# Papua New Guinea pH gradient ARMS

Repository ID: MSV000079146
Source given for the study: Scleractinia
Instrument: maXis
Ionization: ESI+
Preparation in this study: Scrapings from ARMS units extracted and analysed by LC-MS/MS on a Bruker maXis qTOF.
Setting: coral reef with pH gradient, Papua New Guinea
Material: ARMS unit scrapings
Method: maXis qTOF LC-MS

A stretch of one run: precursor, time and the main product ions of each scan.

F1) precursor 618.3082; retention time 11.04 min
158.984 19
226.978 100
254.111 14
263.143 14
315.097 16
317.082 22
333.104 15
336.966 23
362.969 13
521.283 64
522.280 33
523.288 40
524.278 14
577.347 21

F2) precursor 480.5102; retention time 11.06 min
102.100 57
200.969 100
201.237 49
217.103 47
226.976 48
227.801 54
253.157 46
255.143 51
256.289 94
261.174 61
302.928 49
343.166 53
345.116 46
395.240 51

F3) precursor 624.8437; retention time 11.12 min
107.968 14
158.968 33
200.952 15
218.919 14
226.954 100
230.934 13
242.926 27
265.968 13
266.976 18
307.215 15
307.955 14
333.284 15
336.935 17
537.266 14

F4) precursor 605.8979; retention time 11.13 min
129.983 18
158.967 32
200.957 96
226.958 30
265.966 100
299.203 16
336.932 36
362.913 17
379.915 15
437.863 19
541.431 16
603.371 16
603.436 18
603.503 17

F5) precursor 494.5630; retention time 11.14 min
158.957 3
216.929 4
226.949 6
230.937 3
242.284 3
270.322 3
271.318 3
294.936 4
309.872 4
426.813 3
477.022 4
478.171 3
492.304 3
494.565 100

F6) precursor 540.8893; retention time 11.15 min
129.986 14
132.969 12
135.002 20
158.962 52
166.012 19
200.951 100
202.959 12
203.061 17
226.951 33
230.934 13
245.938 18
268.958 16
278.183 16
492.552 12

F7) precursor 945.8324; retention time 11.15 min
158.965 33
226.951 100
336.949 21
469.925 19
472.897 24
498.915 25
537.921 21
540.891 35
540.925 19
566.905 22
608.887 50
609.869 19
702.874 24
941.830 21

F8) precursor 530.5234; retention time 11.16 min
90.975 18
158.966 52
226.954 100
226.992 14
250.186 15
262.120 18
294.937 33
303.331 15
325.235 19
329.234 17
329.260 17
362.926 15
527.378 21
530.525 41

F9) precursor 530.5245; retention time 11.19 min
120.985 19
158.965 86
200.956 15
216.926 20
226.953 100
259.097 17
284.973 17
294.960 22
321.003 16
333.270 16
461.336 16
465.234 17
528.540 19
530.528 36

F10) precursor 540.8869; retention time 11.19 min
135.006 32
158.964 62
197.975 15
200.953 100
226.955 19
243.948 17
265.966 15
279.163 14
321.277 17
407.157 14
430.902 16
502.514 14
538.276 19
539.324 14

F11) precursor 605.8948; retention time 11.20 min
129.981 14
158.964 29
200.953 100
226.950 60
230.067 17
249.173 14
265.962 39
294.939 16
298.917 14
335.246 19
336.927 33
389.293 17
434.906 16
585.282 14

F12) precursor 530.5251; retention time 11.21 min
132.980 16
158.966 43
174.940 15
200.952 12
205.120 11
218.080 14
226.952 100
248.160 11
263.120 14
329.231 13
362.936 11
393.293 15
528.399 11
530.526 35

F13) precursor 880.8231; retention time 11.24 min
226.951 100
362.938 20
401.940 25
430.915 26
469.918 27
472.906 19
498.908 29
566.883 28
567.873 19
605.916 24
608.879 37
609.890 19
673.879 29
741.874 19

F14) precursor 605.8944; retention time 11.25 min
116.054 16
129.985 42
147.999 21
158.964 37
197.982 22
200.953 100
226.953 71
242.927 17
265.964 45
266.316 19
294.949 17
336.923 33
355.944 18
549.387 16

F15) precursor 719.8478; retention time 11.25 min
135.003 13
226.953 100
242.923 21
243.941 22
265.961 37
294.941 16
310.932 12
336.928 22
362.930 29
378.906 24
430.912 13
469.931 16
472.910 18
600.845 15

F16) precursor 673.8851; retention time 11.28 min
158.966 29
200.952 42
226.953 100
265.964 69
294.943 16
336.929 32
381.196 21
401.944 17
402.919 18
430.912 21
443.938 20
447.901 18
471.168 20
646.448 19

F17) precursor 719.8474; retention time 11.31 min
158.963 25
226.951 100
227.955 18
242.928 43
243.936 38
246.113 17
358.242 17
362.929 49
378.909 27
430.914 23
433.305 17
469.932 19
529.350 16
566.899 16

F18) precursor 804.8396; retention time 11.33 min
158.964 26
226.951 100
226.995 18
294.939 26
362.925 53
430.915 41
431.915 16
463.064 14
498.903 22
514.921 15
604.997 18
634.866 15
770.836 23
770.876 16

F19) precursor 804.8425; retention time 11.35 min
158.967 16
226.952 100
362.929 73
363.921 14
381.305 15
430.913 41
437.295 13
498.904 23
534.882 14
540.882 16
566.885 28
669.186 15
702.846 15
770.844 19

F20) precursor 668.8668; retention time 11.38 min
226.951 100
227.956 14
230.967 10
243.941 10
294.940 16
352.895 10
362.926 31
396.901 12
430.912 37
432.961 10
464.954 11
465.229 11
498.910 24
566.891 27

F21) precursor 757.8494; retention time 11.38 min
167.029 14
226.952 100
336.920 13
430.918 33
470.926 21
488.861 28
489.896 14
498.907 24
541.882 16
585.873 19
608.860 21
609.877 14
744.854 24
755.583 22

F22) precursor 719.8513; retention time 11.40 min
158.963 28
226.953 100
242.921 16
243.943 27
268.933 12
310.928 19
361.249 13
362.929 27
379.053 12
379.936 12
430.908 20
446.894 16
447.908 17
469.921 22

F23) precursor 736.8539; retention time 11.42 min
135.005 10
158.962 42
226.951 100
227.955 24
362.924 71
381.303 11
430.915 42
495.576 10
498.900 16
566.891 28
567.885 13
634.891 18
636.886 10
702.867 11

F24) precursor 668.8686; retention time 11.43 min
158.965 33
161.936 12
226.950 100
294.938 21
362.926 56
363.945 15
430.918 50
465.222 11
498.906 35
531.429 12
566.889 40
586.551 14
647.725 12
666.530 13

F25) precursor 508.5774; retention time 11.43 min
147.994 6
151.067 6
156.139 7
226.940 11
230.927 7
243.942 8
270.308 6
279.192 7
281.097 8
284.333 9
313.162 7
429.278 9
506.365 7
508.579 100

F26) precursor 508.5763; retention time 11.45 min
142.955 12
158.964 11
171.969 11
200.961 11
226.956 20
230.921 10
237.144 10
243.943 10
256.309 12
270.315 14
337.920 12
371.174 12
506.539 11
508.578 100

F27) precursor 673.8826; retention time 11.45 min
160.973 11
172.123 13
200.951 54
201.954 11
226.951 79
265.963 100
268.936 11
336.924 48
362.926 22
401.935 11
404.913 21
419.246 12
469.905 11
472.891 11

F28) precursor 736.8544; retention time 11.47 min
174.947 9
226.950 100
294.943 13
355.926 8
362.924 36
381.306 8
430.913 49
431.916 8
498.889 8
531.877 9
566.892 20
634.880 19
702.859 16
703.867 9

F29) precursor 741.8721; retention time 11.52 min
158.961 45
200.950 29
226.953 47
265.959 100
267.943 21
268.941 19
336.923 71
343.218 18
376.891 19
381.302 22
430.911 50
470.943 20
472.892 18
566.895 18

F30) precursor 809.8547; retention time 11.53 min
158.959 22
204.113 21
226.952 100
244.941 20
265.961 48
266.957 22
294.932 41
333.935 22
336.924 27
362.924 31
401.931 46
404.909 55
410.077 21
430.915 34

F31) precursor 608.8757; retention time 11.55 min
158.966 23
200.949 100
226.952 57
242.924 28
265.957 44
294.942 15
335.956 14
336.928 76
362.918 15
404.908 27
430.938 17
446.901 13
472.901 17
582.894 15

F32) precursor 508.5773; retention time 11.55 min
124.110 6
134.999 7
219.184 6
227.962 8
235.127 8
242.921 9
249.180 9
256.302 7
278.120 6
298.914 8
337.856 7
441.308 7
506.267 8
508.574 100

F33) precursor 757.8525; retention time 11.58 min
226.949 100
266.959 14
294.935 13
352.881 13
362.921 21
380.931 14
404.935 16
420.882 29
430.911 36
472.905 35
488.845 15
556.862 17
566.878 17
755.474 14

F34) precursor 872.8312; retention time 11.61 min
226.951 100
242.927 35
294.950 27
294.984 17
362.930 47
394.891 20
417.926 16
430.920 50
431.925 21
498.911 37
566.883 38
634.871 33
702.854 25
702.890 19

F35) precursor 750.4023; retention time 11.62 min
158.963 8
226.955 11
265.973 8
344.865 8
404.924 10
490.872 10
709.383 100
709.474 10
710.392 44
711.384 40
712.385 16
713.384 8
713.431 9
750.398 9

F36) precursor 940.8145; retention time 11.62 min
226.952 100
294.935 10
336.932 11
362.931 18
430.929 34
498.899 18
499.913 16
541.903 10
566.891 11
605.925 10
635.821 10
702.882 11
781.773 13
804.817 12

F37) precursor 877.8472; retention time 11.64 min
129.981 20
200.949 30
216.920 20
226.953 100
362.932 25
401.938 22
404.934 31
430.912 55
469.920 30
472.901 33
540.881 21
555.373 22
608.880 30
796.788 20

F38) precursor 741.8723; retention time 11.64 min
158.965 40
200.954 30
226.951 99
265.965 82
333.945 29
336.930 100
362.930 35
379.920 21
401.935 25
404.915 65
430.912 67
447.902 26
498.892 24
499.475 20

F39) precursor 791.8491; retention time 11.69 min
158.964 28
226.950 100
227.955 20
242.945 23
243.929 20
270.974 21
336.932 21
362.930 47
431.924 26
540.881 29
608.872 19
709.378 56
710.376 29
711.375 23

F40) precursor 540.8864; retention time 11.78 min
129.986 20
135.005 28
197.971 19
200.954 100
201.952 9
221.983 12
226.953 34
242.924 17
282.278 11
282.328 10
283.287 10
337.926 15
379.919 10
485.292 14

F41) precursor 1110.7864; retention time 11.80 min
226.952 34
311.904 21
362.928 32
430.916 100
498.896 29
566.902 59
634.883 54
676.891 20
702.869 88
770.849 70
771.866 24
838.835 23
1033.788 20
1042.775 25

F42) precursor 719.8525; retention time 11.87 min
158.961 44
200.948 19
226.949 100
242.926 42
255.972 19
276.935 16
294.939 17
310.996 25
362.925 52
379.912 18
401.929 17
404.184 17
430.917 36
469.915 17

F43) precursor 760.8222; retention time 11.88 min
158.963 28
200.948 67
226.953 100
277.969 26
284.911 35
294.934 44
336.948 28
352.888 51
362.934 71
363.932 34
404.906 57
420.882 26
430.911 35
433.361 32

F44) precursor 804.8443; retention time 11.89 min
137.119 15
158.963 41
226.952 100
228.962 13
242.921 13
362.920 55
430.915 37
468.896 16
498.908 20
566.879 25
568.898 18
634.881 21
703.857 14
770.849 15

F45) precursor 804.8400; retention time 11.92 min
158.963 24
226.951 100
286.905 14
352.898 16
361.259 16
362.925 48
374.905 14
430.909 56
469.925 20
566.884 36
634.867 21
702.846 20
770.847 16
771.830 18

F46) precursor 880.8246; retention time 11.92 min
215.126 10
217.104 100
218.106 20
226.948 30
266.967 10
362.919 14
469.920 14
472.894 14
540.887 20
566.892 16
608.868 10
609.880 12
676.865 16
744.855 24

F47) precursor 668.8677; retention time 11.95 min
158.961 23
226.948 100
294.936 23
362.928 86
363.931 22
394.897 19
430.912 91
488.985 15
498.898 21
541.905 17
566.885 57
634.873 26
635.863 16
666.365 14

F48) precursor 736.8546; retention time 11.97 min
158.961 22
226.947 100
326.895 15
334.109 16
362.925 39
365.936 14
430.908 68
498.894 23
514.888 15
566.882 27
567.875 14
619.057 14
634.863 26
702.850 62

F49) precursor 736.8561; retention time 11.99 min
158.973 10
174.935 11
226.949 100
294.928 21
362.925 45
430.906 68
498.896 15
500.898 9
566.871 17
567.893 9
571.851 9
601.216 11
634.865 20
702.859 29

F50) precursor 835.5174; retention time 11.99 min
158.961 18
170.068 8
173.076 87
174.083 9
226.948 52
294.936 10
362.922 78
430.908 100
430.995 9
498.896 26
499.887 10
566.881 35
702.852 10
828.818 11

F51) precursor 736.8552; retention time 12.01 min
158.966 17
226.949 100
227.958 19
362.921 57
430.910 66
432.920 17
464.969 15
498.885 24
498.899 19
498.912 33
566.882 22
634.875 15
702.857 24
703.886 13

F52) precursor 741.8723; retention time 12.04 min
129.991 25
200.948 61
226.949 100
237.142 20
265.960 49
266.972 18
336.921 52
362.922 31
379.905 21
401.933 37
404.905 19
503.368 20
550.956 18
582.969 22

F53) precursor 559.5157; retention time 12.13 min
158.971 79
159.980 36
199.088 36
208.949 39
216.925 85
218.930 39
226.959 100
235.154 54
265.966 40
293.176 46
301.187 40
306.074 36
516.535 47
544.431 43

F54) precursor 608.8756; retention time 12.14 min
129.989 22
158.963 19
200.959 100
226.958 56
265.969 19
266.967 15
268.974 14
294.945 14
333.961 18
336.937 64
404.925 50
430.923 13
434.899 13
498.918 17

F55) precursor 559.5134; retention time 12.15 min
155.041 47
158.980 44
162.951 27
216.939 35
218.941 52
226.973 100
336.976 27
362.961 35
366.936 36
393.333 36
489.117 34
516.070 28
543.467 37
557.455 27

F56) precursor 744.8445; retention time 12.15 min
206.083 23
226.973 100
296.973 23
336.959 47
401.977 32
405.044 22
469.978 24
472.947 61
473.951 22
515.921 30
537.961 22
540.947 32
541.946 28
608.933 28

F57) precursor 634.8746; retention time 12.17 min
158.988 22
226.987 100
227.989 5
294.985 8
362.982 12
363.988 3
430.980 4

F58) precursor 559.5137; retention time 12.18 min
90.989 27
130.026 24
158.989 60
200.982 26
216.960 42
218.125 29
218.953 46
226.989 100
281.983 25
298.959 52
326.218 24
336.990 24
434.959 25
557.485 29

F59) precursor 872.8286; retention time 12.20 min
226.991 100
249.156 16
362.991 39
430.988 42
463.954 16
498.990 17
556.633 14
566.977 28
634.983 21
666.972 17
702.983 27
735.157 14
770.982 30
869.955 15

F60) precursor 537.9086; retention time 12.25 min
90.992 15
130.002 58
158.985 38
197.997 24
198.036 13
200.979 100
226.980 31
242.954 13
256.302 27
282.315 40
298.951 14
300.346 15
308.200 13
479.337 18
